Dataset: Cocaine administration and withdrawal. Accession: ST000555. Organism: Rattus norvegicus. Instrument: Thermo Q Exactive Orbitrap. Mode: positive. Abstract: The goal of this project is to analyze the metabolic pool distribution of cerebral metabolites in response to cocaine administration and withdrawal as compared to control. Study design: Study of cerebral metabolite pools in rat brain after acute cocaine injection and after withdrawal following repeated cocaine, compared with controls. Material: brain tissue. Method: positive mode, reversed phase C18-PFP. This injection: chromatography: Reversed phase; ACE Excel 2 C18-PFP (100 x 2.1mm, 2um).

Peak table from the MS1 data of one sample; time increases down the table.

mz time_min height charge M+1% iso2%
981.1 4.46 5.3e4 - - -
952.9 4.46 5.2e4 1 56 -
803.9 4.46 4.9e4 - - -
890.2 4.46 4.9e4 - - -
887.2 4.46 4.5e4 - - -
944.0 4.46 4.5e4 - - -
811.8 4.46 4.4e4 - - -
938.6 4.46 4.3e4 - - -
775.6 4.46 4.2e4 - - -
508.3 4.46 3.7e4 - - -
770.4 4.46 3.3e4 - - -
960.1 4.46 3.1e4 - - -
809.8 4.46 3.0e4 - - -
943.0 4.46 2.9e4 - - -
247.2 4.46 9.8e4 1 22 22
871.1 4.46 9.2e4 - - -
465.8 4.46 8.2e4 1 32 -
865.7 4.46 7.6e4 1 87 -
933.2 4.46 6.4e4 - - -
255.1 4.46 6.4e4 - - -
811.0 4.46 6.3e4 1 61 -
519.1 4.46 5.8e4 1 43 -
884.4 4.46 5.4e4 1 62 -
284.0 4.46 5.0e4 - - -
851.4 4.46 4.8e4 1 32 -
805.1 4.46 4.7e4 1 72 -
824.3 4.46 4.0e4 1 76 -
814.2 4.46 3.7e4 - - -
878.8 4.46 3.6e4 - - -
504.9 4.46 3.6e4 - - -
470.6 4.46 3.5e4 - - -
875.0 4.46 3.4e4 - - -
959.6 4.46 3.4e4 1 62 -
951.0 4.46 3.3e4 - - -
509.3 4.46 3.3e4 - - -
915.3 4.46 3.2e4 - - -
789.3 4.46 3.2e4 - - -
686.4 4.46 3.1e4 - - -
389.3 4.46 2.8e4 - - -
95.4 4.47 1.0e5 - - -
797.9 4.47 7.6e4 1 47 -
449.6 4.47 7.5e4 - - -
465.1 4.47 7.4e4 - - -
809.1 4.47 6.6e4 - - -
684.4 4.47 6.5e4 1 66 -
803.3 4.47 6.3e4 - - -
984.4 4.47 5.8e4 - - -
818.4 4.47 5.8e4 - - -
518.0 4.47 4.4e4 - - -
880.1 4.47 4.4e4 1 47 -
513.8 4.47 4.1e4 1 53 -
501.0 4.47 4.0e4 - - -
701.3 4.47 3.8e4 - - -
883.1 4.47 3.7e4 - - -
384.2 4.47 3.3e4 1 35 -
822.1 4.47 3.2e4 - - -
816.9 4.47 3.2e4 - - -
876.1 4.47 3.2e4 - - -
876.6 4.47 3.1e4 - - -
813.5 4.47 3.1e4 - - -
833.5 4.47 3.0e4 - - -
899.4 4.47 2.9e4 1 71 -
969.8 4.47 2.8e4 - - -
524.8 4.47 2.7e4 - - -
208.2 4.48 9.4e4 - - -
827.8 4.48 8.5e4 - - -
816.4 4.48 6.6e4 - - -
888.2 4.48 5.6e4 - - -
528.9 4.48 5.3e4 - - -
808.8 4.48 5.1e4 - - -
699.2 4.48 5.1e4 - - -
878.2 4.48 4.2e4 - - -
530.3 4.48 3.7e4 - - -
283.6 4.48 3.6e4 - - -
947.6 4.48 3.3e4 - - -
432.7 4.48 3.1e4 - - -
511.9 4.48 2.9e4 - - -
839.8 4.48 2.9e4 - - -
210.2 4.48 1.0e5 - - -
859.4 4.48 5.6e4 - - -
231.2 4.48 5.1e4 - - -
874.0 4.48 4.5e4 - - -
433.1 4.48 3.8e4 - - -
921.7 4.48 3.4e4 1 67 -
268.2 4.48 3.3e4 - - -
232.2 4.48 2.8e4 - - -
821.1 4.48 2.8e4 - - -
539.8 4.49 6.2e4 - - -
713.9 4.49 4.0e4 - - -
433.7 4.49 3.6e4 1 47 -
529.3 4.49 3.1e4 - - -
926.4 4.50 8.1e4 1 41 -
995.0 4.50 5.1e4 - - -
522.9 4.50 4.4e4 - - -
868.6 4.50 3.9e4 - - -
541.4 4.50 3.9e4 - - -
550.9 4.51 6.2e4 - - -
552.2 4.51 4.9e4 1 43 -
937.2 4.51 4.3e4 - - -
838.6 4.51 3.8e4 - - -
